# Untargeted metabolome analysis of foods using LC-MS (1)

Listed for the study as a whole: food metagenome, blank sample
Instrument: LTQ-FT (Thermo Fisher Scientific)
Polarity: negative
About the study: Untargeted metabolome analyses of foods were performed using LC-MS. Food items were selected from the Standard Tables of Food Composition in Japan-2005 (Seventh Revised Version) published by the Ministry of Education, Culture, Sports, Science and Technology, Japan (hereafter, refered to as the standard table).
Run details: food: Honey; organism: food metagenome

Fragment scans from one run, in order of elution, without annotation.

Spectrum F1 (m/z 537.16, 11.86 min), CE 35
[194.98] 47; [341.01] 100; [387.27] 27; [520.74] 47

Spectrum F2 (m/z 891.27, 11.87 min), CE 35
[560.00] 19; [660.34] 41; [679.85] 3; [760.05] 39; [833.39] 8; [872.14] 100

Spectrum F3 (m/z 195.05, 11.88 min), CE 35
[74.97] 3; [86.95] 2; [98.96] 6; [128.92] 100; [159.00] 13; [177.04] 19

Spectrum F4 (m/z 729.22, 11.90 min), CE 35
[666.49] 24; [669.19] 28; [685.28] 100; [685.96] 13

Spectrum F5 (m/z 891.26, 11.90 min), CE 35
[326.83] 10; [398.12] 6; [530.16] 10; [559.75] 8; [568.19] 5; [629.80] 5; [640.13] 13; [660.10] 34; [677.75] 10; [759.73] 10; [760.40] 17; [778.24] 10; [851.92] 7; [872.06] 100

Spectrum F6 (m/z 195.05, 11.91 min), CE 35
[74.82] 3; [98.96] 7; [128.93] 100; [159.00] 11; [177.03] 20

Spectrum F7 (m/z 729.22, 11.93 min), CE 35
[701.48] 100

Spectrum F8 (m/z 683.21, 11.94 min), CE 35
[325.34] 6; [339.25] 14; [340.45] 42; [341.19] 100; [385.76] 2; [502.45] 8; [503.19] 8; [623.02] 3; [646.20] 3; [664.86] 5

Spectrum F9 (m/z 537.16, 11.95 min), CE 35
[377.25] 2; [503.26] 100

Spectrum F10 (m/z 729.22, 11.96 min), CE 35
[351.78] 100; [710.27] 69

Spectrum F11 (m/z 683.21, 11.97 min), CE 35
[262.82] 7; [281.02] 3; [325.32] 4; [339.26] 14; [340.47] 68; [341.30] 100; [502.90] 11; [592.92] 8; [616.24] 9

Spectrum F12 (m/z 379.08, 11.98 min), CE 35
[113.00] 7; [142.98] 5; [160.99] 60; [162.04] 10; [178.94] 100; [180.04] 15; [221.04] 10; [250.78] 12; [262.90] 13; [281.03] 7; [323.04] 5; [341.04] 67; [342.06] 24; [343.03] 7

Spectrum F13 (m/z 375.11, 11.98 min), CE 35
[337.41] 57; [339.11] 100

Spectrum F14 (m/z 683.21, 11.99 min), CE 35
[262.34] 2; [263.11] 2; [323.25] 10; [325.20] 7; [339.61] 8; [341.05] 100; [412.69] 3; [502.72] 28; [520.89] 4; [593.17] 4

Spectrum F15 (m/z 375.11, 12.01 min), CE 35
[260.93] 100

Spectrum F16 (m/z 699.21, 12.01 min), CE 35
[195.09] 70; [340.21] 14; [357.12] 100; [357.74] 38; [502.98] 12; [663.54] 8

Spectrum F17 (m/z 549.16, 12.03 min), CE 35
[503.29] 100

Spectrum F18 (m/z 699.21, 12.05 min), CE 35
[195.22] 68; [357.15] 100; [412.82] 39; [503.45] 18

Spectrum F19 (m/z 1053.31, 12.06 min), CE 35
[1034.12] 100

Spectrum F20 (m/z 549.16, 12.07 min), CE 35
[503.17] 100

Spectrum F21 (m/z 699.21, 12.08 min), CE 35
[194.92] 100; [339.24] 5; [355.12] 29; [357.27] 73; [680.18] 15

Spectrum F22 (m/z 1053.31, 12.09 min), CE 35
[822.30] 100

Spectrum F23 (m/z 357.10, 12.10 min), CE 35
[113.02] 8; [119.01] 4; [128.99] 6; [140.99] 54; [159.00] 7; [160.89] 4; [177.00] 7; [221.08] 7; [237.05] 15; [261.04] 44; [291.17] 70; [303.12] 11; [321.17] 100; [339.14] 62

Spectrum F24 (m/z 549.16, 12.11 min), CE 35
[503.26] 100

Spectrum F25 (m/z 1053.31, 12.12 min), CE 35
[339.41] 100

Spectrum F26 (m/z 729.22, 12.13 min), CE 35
[340.16] 30; [385.13] 19; [387.16] 100; [683.97] 20; [710.05] 16

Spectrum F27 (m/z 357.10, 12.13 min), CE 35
[113.02] 5; [119.00] 4; [129.01] 7; [141.00] 53; [159.07] 5; [176.97] 7; [178.98] 6; [221.17] 6; [237.12] 21; [261.08] 40; [291.21] 67; [303.23] 11; [321.16] 100; [339.12] 50

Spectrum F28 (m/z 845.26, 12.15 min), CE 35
[323.39] 2; [339.26] 5; [340.46] 6; [341.25] 6; [485.76] 4; [503.27] 100; [521.31] 3; [586.02] 3; [664.29] 3; [784.87] 4; [815.40] 2; [826.70] 8

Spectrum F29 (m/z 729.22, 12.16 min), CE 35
[305.40] 44; [710.27] 100; [711.32] 37; [712.00] 27

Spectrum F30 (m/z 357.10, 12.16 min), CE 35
[112.96] 6; [129.00] 4; [140.97] 51; [143.07] 5; [158.95] 6; [160.97] 3; [177.09] 3; [221.06] 5; [237.11] 22; [261.11] 39; [291.18] 69; [302.99] 9; [321.11] 100; [339.14] 52

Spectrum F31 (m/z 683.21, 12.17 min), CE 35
[250.67] 17; [325.60] 30; [339.39] 44; [340.86] 100; [342.12] 25; [504.14] 10; [592.80] 11; [666.12] 11

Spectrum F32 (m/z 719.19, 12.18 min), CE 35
[371.53] 88; [377.23] 100; [700.24] 61

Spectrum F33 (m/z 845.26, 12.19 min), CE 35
[339.22] 2; [340.57] 3; [341.28] 3; [503.31] 100; [664.66] 3; [682.53] 5; [683.41] 2; [755.08] 5; [827.10] 8

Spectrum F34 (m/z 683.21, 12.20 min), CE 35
[323.13] 10; [325.40] 57; [339.52] 11; [340.76] 81; [342.02] 100; [432.35] 11; [503.33] 39; [504.40] 42

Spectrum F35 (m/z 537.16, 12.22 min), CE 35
[195.07] 100; [339.31] 7

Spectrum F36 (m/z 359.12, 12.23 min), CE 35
[142.32] 23; [179.01] 61; [238.12] 12; [239.08] 10; [262.43] 10; [263.13] 30; [269.44] 10; [291.50] 20; [293.25] 17; [321.08] 16; [322.29] 24; [323.19] 100; [340.14] 42; [341.09] 47

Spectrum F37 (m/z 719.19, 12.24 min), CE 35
[212.95] 4; [483.12] 21; [503.19] 100; [539.00] 6; [700.28] 9

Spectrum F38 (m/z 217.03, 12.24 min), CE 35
[118.96] 2; [142.98] 3; [161.02] 6; [178.94] 100; [180.11] 2; [181.09] 4

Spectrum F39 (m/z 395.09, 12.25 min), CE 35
[125.12] 43; [179.09] 30; [215.12] 29; [217.11] 24; [295.42] 18; [357.03] 56; [367.05] 46; [377.47] 100

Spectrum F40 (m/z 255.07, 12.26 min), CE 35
[74.83] 15; [118.92] 2; [160.97] 5; [178.91] 100

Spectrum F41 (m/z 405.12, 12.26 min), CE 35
[341.31] 100; [361.49] 56

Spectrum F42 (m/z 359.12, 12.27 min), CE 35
[141.00] 7; [141.98] 5; [143.00] 5; [161.07] 6; [178.98] 15; [262.92] 12; [291.30] 6; [293.14] 13; [304.01] 5; [305.15] 6; [322.40] 24; [323.29] 100; [340.14] 5; [341.22] 9

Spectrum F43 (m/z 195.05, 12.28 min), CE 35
[74.87] 3; [98.97] 6; [128.93] 100; [158.94] 11; [177.03] 18

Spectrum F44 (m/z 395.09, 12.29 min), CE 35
[119.00] 25; [149.14] 12; [177.03] 60; [186.81] 28; [230.88] 45; [257.04] 22; [268.96] 42; [278.85] 25; [281.19] 100; [323.19] 45; [356.88] 32; [359.11] 35

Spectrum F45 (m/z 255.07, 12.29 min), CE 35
[74.93] 13; [142.98] 3; [160.96] 4; [179.00] 100

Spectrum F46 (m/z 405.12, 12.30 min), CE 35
[171.06] 24; [235.41] 100; [289.98] 20; [327.43] 89; [341.13] 62; [360.36] 69; [363.32] 31; [369.19] 48; [377.37] 29

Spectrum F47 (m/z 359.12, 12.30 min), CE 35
[140.92] 7; [161.03] 4; [178.98] 14; [232.69] 5; [261.24] 5; [262.35] 11; [263.13] 6; [291.97] 5; [293.12] 11; [305.20] 6; [322.28] 27; [323.11] 100; [340.27] 10; [341.04] 7

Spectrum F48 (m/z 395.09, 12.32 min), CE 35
[178.61] 64; [215.07] 72; [253.23] 23; [321.27] 59; [334.43] 28; [335.28] 80; [351.69] 80; [352.48] 100; [359.12] 69; [377.03] 26

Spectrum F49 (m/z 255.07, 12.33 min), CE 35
[74.92] 13; [142.92] 3; [160.98] 5; [178.92] 100

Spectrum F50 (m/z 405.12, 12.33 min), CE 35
[224.53] 100; [315.47] 33; [341.36] 22; [345.38] 74; [369.06] 22

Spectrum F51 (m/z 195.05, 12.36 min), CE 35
[74.94] 4; [87.00] 2; [98.95] 7; [128.89] 100; [159.03] 12; [176.93] 20

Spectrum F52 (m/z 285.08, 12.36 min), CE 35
[104.85] 100; [249.16] 8

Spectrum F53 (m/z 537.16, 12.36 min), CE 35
[194.92] 100

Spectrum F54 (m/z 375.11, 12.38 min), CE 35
[129.00] 3; [178.98] 3; [195.07] 100; [196.96] 3; [261.04] 6; [269.16] 7; [321.15] 5; [339.06] 14

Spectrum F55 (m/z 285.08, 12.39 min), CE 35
[104.90] 100; [196.87] 3; [208.89] 4; [225.01] 2; [238.94] 2; [241.15] 5; [249.09] 15; [257.01] 4; [267.08] 4

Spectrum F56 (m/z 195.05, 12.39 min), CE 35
[74.99] 3; [86.94] 2; [98.99] 8; [128.91] 100; [158.96] 12; [177.07] 18

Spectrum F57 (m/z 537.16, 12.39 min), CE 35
[194.94] 100; [220.88] 6; [301.19] 7; [482.85] 22; [491.30] 16; [498.17] 10; [501.51] 15

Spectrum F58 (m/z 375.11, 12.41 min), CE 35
[128.97] 2; [158.94] 5; [176.88] 3; [195.03] 100; [197.06] 4; [261.09] 6; [269.02] 7; [321.05] 8; [329.16] 2; [339.15] 18

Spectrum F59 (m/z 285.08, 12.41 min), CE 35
[104.91] 100; [165.89] 2; [195.08] 5; [209.11] 3; [239.16] 3; [241.02] 4; [249.10] 13; [257.14] 5; [267.19] 4

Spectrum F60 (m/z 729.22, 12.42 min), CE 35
[395.57] 5; [503.41] 100; [665.50] 5

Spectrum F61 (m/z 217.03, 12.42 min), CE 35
[118.98] 2; [142.99] 3; [161.01] 4; [178.95] 100; [181.07] 5

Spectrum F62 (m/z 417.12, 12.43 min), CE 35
[161.04] 20; [178.92] 31; [220.96] 4; [250.85] 5; [263.05] 8; [322.94] 4; [341.14] 100

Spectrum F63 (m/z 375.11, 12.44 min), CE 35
[152.95] 2; [177.06] 2; [179.01] 2; [194.18] 5; [194.97] 100; [197.13] 2; [261.10] 11; [269.01] 8; [320.97] 13; [339.12] 28; [357.16] 3

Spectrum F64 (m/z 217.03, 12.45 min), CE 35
[143.04] 3; [160.97] 6; [178.95] 100; [181.08] 5

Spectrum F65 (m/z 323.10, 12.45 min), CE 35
[112.92] 14; [119.07] 5; [142.98] 100; [160.99] 18; [178.98] 44; [182.94] 4; [211.07] 11; [233.03] 18; [251.32] 4; [261.17] 5; [277.12] 21; [280.13] 5; [287.18] 23; [305.22] 14

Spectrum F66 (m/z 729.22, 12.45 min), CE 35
[503.32] 100; [665.66] 71

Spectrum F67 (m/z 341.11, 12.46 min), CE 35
[113.01] 19; [119.03] 11; [143.04] 39; [161.02] 60; [178.99] 100; [183.12] 23; [185.11] 16; [199.16] 14; [237.10] 14; [251.17] 13; [297.21] 19; [305.16] 76; [313.19] 15; [323.17] 30

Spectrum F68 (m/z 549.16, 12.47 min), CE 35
[503.32] 100

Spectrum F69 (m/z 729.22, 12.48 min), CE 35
[225.08] 57; [425.05] 83; [503.14] 55; [665.48] 100

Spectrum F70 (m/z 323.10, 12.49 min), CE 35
[112.92] 45; [142.91] 21; [160.85] 26; [179.02] 18; [211.01] 54; [232.94] 81; [250.96] 15; [261.17] 14; [279.18] 22; [280.12] 44; [281.19] 27; [293.15] 15; [295.01] 11; [305.15] 100

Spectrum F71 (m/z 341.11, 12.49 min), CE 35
[112.98] 17; [130.89] 15; [143.01] 17; [160.89] 69; [178.98] 100; [183.05] 11; [221.12] 9; [251.10] 13; [281.23] 10; [295.07] 11; [297.17] 8; [305.17] 76; [313.22] 15; [323.20] 28

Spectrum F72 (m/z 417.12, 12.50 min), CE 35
[143.01] 3; [161.06] 21; [179.01] 27; [250.72] 8; [262.90] 11; [305.15] 2; [322.68] 3; [341.05] 100

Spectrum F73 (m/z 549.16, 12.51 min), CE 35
[503.21] 100

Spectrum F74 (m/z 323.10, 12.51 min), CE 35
[101.00] 17; [112.92] 26; [125.03] 16; [136.83] 27; [143.02] 54; [178.99] 22; [211.03] 90; [219.08] 14; [233.09] 96; [251.23] 17; [263.06] 20; [280.09] 21; [287.13] 45; [305.21] 100

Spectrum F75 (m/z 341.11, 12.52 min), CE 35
[100.99] 13; [112.94] 18; [118.96] 14; [142.95] 18; [161.02] 52; [179.03] 100; [182.95] 29; [183.85] 13; [185.07] 13; [241.22] 10; [251.11] 21; [305.14] 76; [313.24] 25; [323.21] 18

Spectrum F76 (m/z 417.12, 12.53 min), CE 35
[142.92] 2; [160.97] 14; [178.97] 25; [236.87] 3; [250.64] 4; [261.96] 2; [262.99] 3; [281.00] 4; [322.43] 3; [323.05] 7; [341.04] 100; [398.89] 2

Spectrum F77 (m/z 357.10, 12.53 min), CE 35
[112.99] 6; [129.05] 8; [140.89] 48; [158.97] 4; [160.96] 4; [177.03] 17; [178.91] 12; [195.13] 4; [237.02] 16; [261.03] 34; [291.06] 51; [303.19] 9; [321.15] 100; [339.18] 53

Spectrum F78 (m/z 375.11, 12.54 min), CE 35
[113.05] 7; [143.06] 5; [160.96] 47; [178.93] 100; [197.02] 12; [215.05] 5; [221.04] 10; [232.99] 3; [250.86] 13; [263.10] 6; [280.96] 5; [323.18] 7; [340.53] 9; [341.14] 73

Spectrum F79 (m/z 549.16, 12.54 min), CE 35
[503.26] 100

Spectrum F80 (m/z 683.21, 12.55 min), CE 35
[221.14] 5; [251.17] 6; [261.99] 3; [262.94] 4; [323.16] 4; [325.20] 5; [339.49] 14; [340.99] 100; [485.10] 3; [503.22] 39; [504.44] 4; [577.24] 3; [592.81] 9; [664.92] 11

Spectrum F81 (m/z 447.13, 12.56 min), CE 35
[130.92] 14; [143.03] 12; [160.89] 47; [178.98] 77; [221.18] 13; [251.03] 60; [262.99] 11; [305.06] 11; [341.02] 100; [342.40] 16; [386.26] 17; [403.37] 33; [418.48] 13; [429.10] 14

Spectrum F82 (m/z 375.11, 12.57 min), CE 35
[112.91] 6; [131.02] 4; [142.90] 9; [161.02] 54; [178.99] 100; [196.94] 9; [214.88] 5; [221.10] 7; [232.96] 5; [250.86] 13; [262.80] 7; [280.80] 4; [322.96] 5; [341.02] 82

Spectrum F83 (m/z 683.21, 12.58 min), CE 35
[221.01] 17; [232.93] 9; [262.74] 23; [311.20] 18; [339.19] 11; [340.37] 40; [341.17] 100; [485.30] 6; [503.13] 55; [504.29] 14; [505.18] 5; [563.45] 7; [605.14] 9; [665.29] 37

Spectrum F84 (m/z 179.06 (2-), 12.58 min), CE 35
[88.93] 54; [99.06] 11; [100.98] 14; [107.01] 18; [108.96] 15; [112.91] 22; [119.02] 22; [130.88] 22; [135.04] 67; [136.98] 14; [143.00] 86; [151.03] 92; [160.93] 100; [164.11] 12

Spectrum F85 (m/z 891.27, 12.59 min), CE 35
[543.37] 13; [560.02] 10; [660.14] 19; [678.81] 3; [713.08] 6; [757.94] 5; [760.08] 29; [827.33] 3; [872.11] 100

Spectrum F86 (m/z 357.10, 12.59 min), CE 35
[112.96] 5; [129.04] 7; [140.93] 52; [158.95] 8; [160.99] 4; [177.10] 7; [178.93] 6; [221.16] 7; [237.05] 13; [261.12] 33; [291.20] 55; [303.10] 12; [321.19] 100; [339.15] 55

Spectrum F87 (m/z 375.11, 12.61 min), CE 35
[113.02] 6; [119.07] 3; [130.86] 3; [142.93] 7; [160.91] 52; [179.01] 100; [197.07] 10; [214.96] 6; [221.07] 11; [250.79] 13; [262.83] 7; [280.91] 3; [340.55] 11; [341.21] 69

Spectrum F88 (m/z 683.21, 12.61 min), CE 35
[250.80] 5; [323.02] 20; [340.17] 10; [341.14] 82; [359.01] 2; [503.28] 100; [505.33] 13; [520.78] 3; [646.58] 3

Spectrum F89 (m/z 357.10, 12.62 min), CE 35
[113.01] 4; [128.97] 10; [140.92] 62; [158.99] 6; [177.04] 15; [178.93] 6; [195.00] 5; [220.96] 6; [237.16] 17; [261.06] 34; [291.08] 53; [303.16] 9; [321.13] 100; [339.20] 54

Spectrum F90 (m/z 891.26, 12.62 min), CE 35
[325.36] 28; [430.20] 11; [542.25] 11; [645.99] 17; [660.17] 90; [665.50] 14; [760.01] 40; [780.25] 27; [871.98] 100

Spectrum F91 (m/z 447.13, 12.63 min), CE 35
[131.02] 4; [160.09] 6; [161.05] 23; [179.05] 69; [197.13] 9; [250.77] 15; [265.10] 4; [267.06] 5; [269.21] 6; [321.30] 5; [338.97] 5; [340.99] 100; [343.06] 5; [403.48] 8
